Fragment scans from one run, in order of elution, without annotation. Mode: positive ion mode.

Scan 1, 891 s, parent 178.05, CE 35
87.80 | 100; 113.87 | 5; 159.87 | 29

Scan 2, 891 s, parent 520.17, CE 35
161.97 | 4; 177.94 | 40; 178.92 | 9; 180.00 | 48; 258.07 | 10; 270.62 | 3; 289.02 | 7; 306.34 | 5; 323.54 | 5; 324.94 | 100; 339.56 | 4; 342.70 | 44; 375.03 | 3; 388.20 | 3; 393.23 | 66; 423.96 | 7; 430.10 | 5; 432.13 | 14; 486.13 | 9; 486.83 | 20; 504.16 | 48; 504.81 | 4

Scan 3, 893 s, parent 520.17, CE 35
160.02 | 4; 178.02 | 100

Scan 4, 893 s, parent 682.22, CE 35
271.04 | 9; 288.99 | 17; 324.96 | 24; 339.84 | 21; 342.83 | 8; 357.71 | 3; 486.99 | 3; 501.03 | 5; 501.86 | 33; 519.18 | 17; 519.96 | 100; 607.29 | 4; 663.94 | 5

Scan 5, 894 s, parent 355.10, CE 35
177.91 | 100; 264.88 | 6; 313.24 | 4; 337.06 | 9

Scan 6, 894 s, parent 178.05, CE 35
87.85 | 100; 113.84 | 5; 159.89 | 28

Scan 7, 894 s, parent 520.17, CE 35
163.01 | 3; 177.97 | 31; 179.87 | 89; 245.21 | 6; 253.01 | 6; 258.57 | 5; 288.18 | 3; 289.07 | 10; 324.83 | 96; 330.26 | 6; 337.96 | 4; 342.76 | 49; 345.17 | 5; 393.30 | 100; 424.05 | 5; 432.24 | 12; 486.08 | 8; 486.70 | 17; 501.32 | 4; 504.15 | 77; 504.77 | 9

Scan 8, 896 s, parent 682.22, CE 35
252.98 | 4; 288.92 | 10; 324.92 | 28; 339.79 | 22; 342.87 | 9; 501.65 | 28; 519.88 | 100; 663.78 | 11

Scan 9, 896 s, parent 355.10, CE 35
177.94 | 100; 264.94 | 7; 267.01 | 7; 313.16 | 4; 336.92 | 6

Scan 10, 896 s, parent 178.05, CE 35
87.80 | 100; 113.95 | 5; 159.98 | 29

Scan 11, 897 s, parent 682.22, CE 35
194.95 | 6; 215.82 | 8; 222.96 | 6; 276.43 | 4; 324.93 | 41; 326.18 | 26; 339.99 | 9; 341.01 | 14; 355.91 | 8; 357.98 | 7; 439.13 | 9; 501.84 | 48; 502.71 | 30; 519.79 | 100; 520.79 | 64; 592.94 | 4; 608.12 | 14; 664.13 | 11; 664.89 | 40

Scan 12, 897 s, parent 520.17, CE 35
177.94 | 29; 179.02 | 5; 180.03 | 55; 258.94 | 6; 271.13 | 5; 276.74 | 4; 288.81 | 22; 324.93 | 100; 342.80 | 47; 384.46 | 3; 393.25 | 45; 423.78 | 11; 432.07 | 4; 486.20 | 5; 486.82 | 20; 503.67 | 7; 504.35 | 39

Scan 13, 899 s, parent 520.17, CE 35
161.07 | 4; 177.94 | 100; 178.99 | 58; 387.12 | 4; 422.91 | 16; 432.31 | 5; 503.03 | 8

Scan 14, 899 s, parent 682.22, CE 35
250.28 | 20; 270.73 | 11; 272.32 | 7; 289.21 | 10; 306.90 | 14; 312.72 | 9; 325.07 | 8; 326.09 | 17; 339.97 | 22; 340.91 | 38; 387.03 | 7; 391.47 | 19; 490.93 | 8; 501.73 | 84; 502.72 | 35; 519.95 | 84; 520.79 | 100; 521.65 | 14; 548.62 | 17; 595.03 | 8; 619.31 | 8; 664.89 | 45

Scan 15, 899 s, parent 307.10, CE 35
177.97 | 7; 216.99 | 100

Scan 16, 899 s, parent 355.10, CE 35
121.10 | 7; 150.06 | 9; 159.97 | 10; 177.88 | 89; 178.95 | 85; 180.81 | 8; 184.92 | 10; 193.86 | 19; 218.96 | 14; 226.92 | 12; 265.91 | 14; 269.02 | 11; 274.68 | 11; 278.00 | 7; 283.21 | 10; 314.54 | 12; 321.16 | 16; 328.30 | 10; 333.45 | 10; 335.87 | 13; 338.04 | 100; 339.02 | 13

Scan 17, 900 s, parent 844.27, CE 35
324.97 | 88; 340.14 | 15; 501.95 | 28; 520.20 | 8; 577.50 | 10; 664.03 | 32; 666.75 | 41; 681.53 | 33; 682.13 | 100; 779.61 | 15

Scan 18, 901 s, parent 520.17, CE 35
160.00 | 6; 177.92 | 100; 178.96 | 76; 281.03 | 3; 313.22 | 3; 343.13 | 4; 349.72 | 5; 371.08 | 4; 423.10 | 65; 431.01 | 8; 467.52 | 4; 502.69 | 5

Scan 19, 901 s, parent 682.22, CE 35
259.77 | 5; 289.03 | 18; 313.29 | 6; 324.90 | 25; 325.82 | 34; 339.57 | 31; 341.25 | 55; 473.05 | 6; 487.72 | 22; 490.90 | 68; 493.00 | 4; 501.97 | 27; 503.05 | 46; 518.12 | 7; 519.98 | 100; 520.99 | 83; 537.11 | 8; 581.45 | 27; 611.76 | 5; 663.75 | 5; 665.23 | 4

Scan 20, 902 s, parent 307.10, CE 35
177.94 | 7; 216.97 | 100

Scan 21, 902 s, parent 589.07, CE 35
276.98 | 13; 306.85 | 26; 318.93 | 3; 336.88 | 9; 366.82 | 21; 373.03 | 3; 390.96 | 12; 396.19 | 4; 396.94 | 26; 408.39 | 3; 409.05 | 56; 426.92 | 100; 570.90 | 6

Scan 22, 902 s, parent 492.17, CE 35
149.97 | 100; 211.22 | 9; 239.27 | 18; 255.00 | 9; 290.91 | 13; 296.44 | 6; 330.06 | 22; 332.45 | 9; 341.27 | 31; 345.13 | 31; 345.90 | 15; 372.02 | 7; 383.81 | 10; 387.06 | 5; 394.02 | 5; 395.29 | 28; 402.21 | 19; 409.02 | 7; 411.98 | 14; 447.48 | 38; 456.24 | 10; 473.96 | 90

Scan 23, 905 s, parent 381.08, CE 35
200.98 | 32; 219.00 | 34; 249.00 | 4; 265.02 | 3; 274.86 | 17; 289.22 | 6; 291.03 | 18; 318.97 | 19; 336.18 | 3; 336.95 | 17; 345.12 | 4; 362.91 | 100

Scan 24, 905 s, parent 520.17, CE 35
178.02 | 100; 178.99 | 56; 401.07 | 3; 423.13 | 92; 430.24 | 3; 502.48 | 4; 503.38 | 8

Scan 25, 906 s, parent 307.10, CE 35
178.02 | 7; 216.98 | 100

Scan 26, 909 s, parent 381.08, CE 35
200.96 | 34; 218.98 | 25; 246.93 | 4; 274.99 | 8; 289.05 | 11; 290.15 | 7; 291.03 | 9; 318.95 | 10; 337.11 | 4; 344.95 | 11; 362.98 | 100

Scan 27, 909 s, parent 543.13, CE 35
363.13 | 40; 381.11 | 100

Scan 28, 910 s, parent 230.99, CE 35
69.77 | 13; 71.10 | 22; 101.86 | 24; 125.23 | 11; 126.53 | 19; 139.99 | 40; 142.05 | 67; 142.98 | 23; 157.94 | 26; 158.97 | 33; 166.07 | 16; 169.00 | 48; 173.04 | 31; 183.16 | 13; 184.87 | 87; 188.21 | 11; 190.03 | 13; 200.75 | 23; 202.08 | 24; 203.10 | 68; 211.97 | 81; 213.05 | 100

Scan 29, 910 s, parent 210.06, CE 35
174.85 | 6; 192.85 | 100

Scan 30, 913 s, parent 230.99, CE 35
97.85 | 21; 112.06 | 10; 124.92 | 7; 130.60 | 8; 142.10 | 9; 143.18 | 26; 144.95 | 8; 166.02 | 16; 171.96 | 8; 182.14 | 14; 184.54 | 24; 185.24 | 40; 186.08 | 21; 187.04 | 18; 188.92 | 12; 194.93 | 18; 199.04 | 30; 200.05 | 8; 202.10 | 9; 203.02 | 12; 212.13 | 95; 213.02 | 100

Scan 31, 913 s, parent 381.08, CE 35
200.95 | 24; 218.98 | 27; 274.95 | 4; 288.92 | 13; 291.12 | 5; 318.96 | 11; 336.01 | 4; 336.93 | 17; 344.97 | 11; 362.95 | 100

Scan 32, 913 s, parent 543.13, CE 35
363.14 | 34; 381.03 | 100

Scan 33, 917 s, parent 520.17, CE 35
177.97 | 100

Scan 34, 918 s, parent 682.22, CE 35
271.16 | 5; 288.97 | 11; 324.10 | 5; 325.06 | 16; 339.87 | 26; 488.97 | 5; 502.00 | 37; 519.82 | 100; 591.62 | 4; 637.99 | 5; 663.88 | 19

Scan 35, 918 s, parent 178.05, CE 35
87.80 | 100; 113.85 | 6; 159.89 | 31

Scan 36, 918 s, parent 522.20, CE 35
177.96 | 14; 179.78 | 30; 270.32 | 3; 288.48 | 11; 289.19 | 3; 307.07 | 3; 324.22 | 11; 324.98 | 100; 342.84 | 25; 393.30 | 10; 423.89 | 10; 425.80 | 3; 486.46 | 50; 504.25 | 27; 504.87 | 9

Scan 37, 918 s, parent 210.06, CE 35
174.83 | 6; 192.81 | 100

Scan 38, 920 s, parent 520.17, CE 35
159.93 | 3; 177.89 | 100; 357.17 | 5

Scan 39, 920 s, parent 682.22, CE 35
228.36 | 4; 258.21 | 6; 258.96 | 4; 288.88 | 8; 324.93 | 34; 340.02 | 45; 342.87 | 8; 357.62 | 9; 471.70 | 4; 489.78 | 5; 496.47 | 10; 500.58 | 8; 501.76 | 58; 519.81 | 100; 548.07 | 5; 593.86 | 6; 637.68 | 6; 663.88 | 39

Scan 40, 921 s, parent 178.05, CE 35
87.80 | 100; 113.92 | 5; 159.91 | 28

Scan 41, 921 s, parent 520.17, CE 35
177.98 | 7; 180.02 | 15; 288.54 | 4; 289.15 | 12; 306.65 | 3; 323.39 | 6; 324.93 | 100; 342.32 | 13; 342.93 | 32; 424.01 | 6; 436.21 | 4; 485.77 | 6; 486.71 | 17; 504.49 | 19

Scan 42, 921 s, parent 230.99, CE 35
85.98 | 7; 97.99 | 20; 106.84 | 8; 116.00 | 12; 126.72 | 8; 135.06 | 11; 140.07 | 12; 141.03 | 15; 141.99 | 37; 143.06 | 51; 144.02 | 8; 156.83 | 12; 162.93 | 19; 168.80 | 16; 184.32 | 16; 186.30 | 10; 195.04 | 23; 200.93 | 8; 203.03 | 10; 212.07 | 61; 213.09 | 100; 214.05 | 10

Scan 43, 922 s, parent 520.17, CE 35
178.03 | 100

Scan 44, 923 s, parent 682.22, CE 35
259.09 | 4; 288.89 | 11; 316.92 | 4; 324.45 | 29; 325.09 | 25; 338.37 | 5; 339.67 | 32; 340.46 | 8; 343.01 | 13; 438.01 | 5; 489.91 | 9; 501.82 | 72; 503.32 | 6; 504.27 | 3; 519.23 | 11; 519.93 | 100; 546.14 | 4; 637.88 | 8; 663.85 | 24

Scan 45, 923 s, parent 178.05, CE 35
87.82 | 100; 113.82 | 5; 159.89 | 30

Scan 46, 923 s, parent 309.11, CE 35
179.95 | 10; 217.00 | 100

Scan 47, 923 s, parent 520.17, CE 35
162.73 | 3; 177.99 | 7; 180.00 | 27; 288.69 | 6; 324.39 | 34; 325.08 | 100; 342.21 | 5; 342.89 | 33; 393.42 | 12; 411.52 | 4; 424.16 | 14; 486.25 | 15; 486.89 | 24; 504.23 | 32

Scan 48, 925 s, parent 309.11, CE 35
180.02 | 10; 216.97 | 100

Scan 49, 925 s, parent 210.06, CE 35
174.95 | 7; 192.83 | 100

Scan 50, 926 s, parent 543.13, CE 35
363.03 | 37; 381.13 | 100

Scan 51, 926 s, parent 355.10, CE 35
177.94 | 100; 264.90 | 5; 267.04 | 4; 267.91 | 6; 297.38 | 3; 313.17 | 15; 331.04 | 14; 337.06 | 9

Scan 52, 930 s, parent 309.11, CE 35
180.05 | 9; 217.01 | 100

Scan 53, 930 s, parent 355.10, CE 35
159.90 | 5; 177.95 | 100; 313.29 | 11; 314.34 | 3; 331.27 | 7; 337.08 | 10

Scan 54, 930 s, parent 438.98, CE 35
305.07 | 3; 332.98 | 7; 376.85 | 4; 393.98 | 17; 394.95 | 10; 402.93 | 11; 420.92 | 100

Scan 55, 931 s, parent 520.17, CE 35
161.03 | 6; 178.06 | 95; 178.96 | 71; 223.11 | 7; 357.53 | 4; 358.95 | 4; 370.77 | 3; 387.27 | 4; 405.06 | 12; 422.93 | 100; 503.08 | 12

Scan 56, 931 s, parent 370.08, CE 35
134.91 | 21; 145.20 | 19; 177.12 | 15; 208.15 | 14; 217.07 | 19; 243.88 | 14; 249.99 | 15; 260.91 | 16; 265.04 | 25; 279.91 | 95; 289.14 | 82; 297.27 | 10; 297.96 | 11; 308.94 | 13; 309.88 | 100; 324.28 | 13; 326.07 | 24; 328.28 | 10; 334.13 | 16; 338.44 | 12; 352.05 | 77; 353.35 | 28

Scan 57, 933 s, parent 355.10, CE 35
177.90 | 100; 264.81 | 7; 268.00 | 4; 313.13 | 17; 314.13 | 3; 330.96 | 8

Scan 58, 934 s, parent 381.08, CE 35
200.95 | 19; 219.09 | 24; 251.05 | 5; 252.17 | 5; 275.02 | 10; 290.46 | 5; 291.11 | 4; 318.93 | 11; 336.87 | 22; 345.02 | 14; 362.93 | 100

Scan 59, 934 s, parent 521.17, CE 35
177.95 | 50; 179.00 | 35; 296.77 | 3; 312.43 | 4; 421.14 | 4; 423.08 | 100

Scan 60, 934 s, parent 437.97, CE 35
305.01 | 4; 333.08 | 7; 377.03 | 5; 393.97 | 17; 395.01 | 16; 403.01 | 10; 420.90 | 100

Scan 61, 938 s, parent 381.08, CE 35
201.00 | 15; 219.02 | 17; 250.98 | 4; 274.98 | 11; 277.00 | 7; 290.54 | 5; 291.18 | 5; 319.01 | 11; 337.06 | 16; 345.05 | 9; 362.93 | 100

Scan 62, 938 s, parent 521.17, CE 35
161.11 | 4; 178.04 | 92; 179.07 | 37; 200.03 | 5; 208.34 | 3; 265.54 | 3; 313.22 | 9; 325.52 | 3; 329.07 | 9; 404.95 | 4; 423.05 | 100; 432.88 | 5; 485.12 | 3; 500.68 | 4; 502.90 | 22

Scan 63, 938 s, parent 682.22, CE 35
211.72 | 14; 253.25 | 11; 289.68 | 29; 325.33 | 100; 325.97 | 13; 339.90 | 14; 340.81 | 22; 342.55 | 48; 356.44 | 15; 358.91 | 26; 485.27 | 35; 490.81 | 37; 492.92 | 35; 502.87 | 34; 505.64 | 7; 519.87 | 84; 520.85 | 72; 600.49 | 14; 638.68 | 15; 664.77 | 58

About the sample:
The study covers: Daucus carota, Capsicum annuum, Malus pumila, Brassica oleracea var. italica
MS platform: LTQ-FT (Thermo Fisher Scientific)
Sample: tissue: peeled bulb; isolate: KDRI2022_SE62_KP012; organism: Allium cepa
Data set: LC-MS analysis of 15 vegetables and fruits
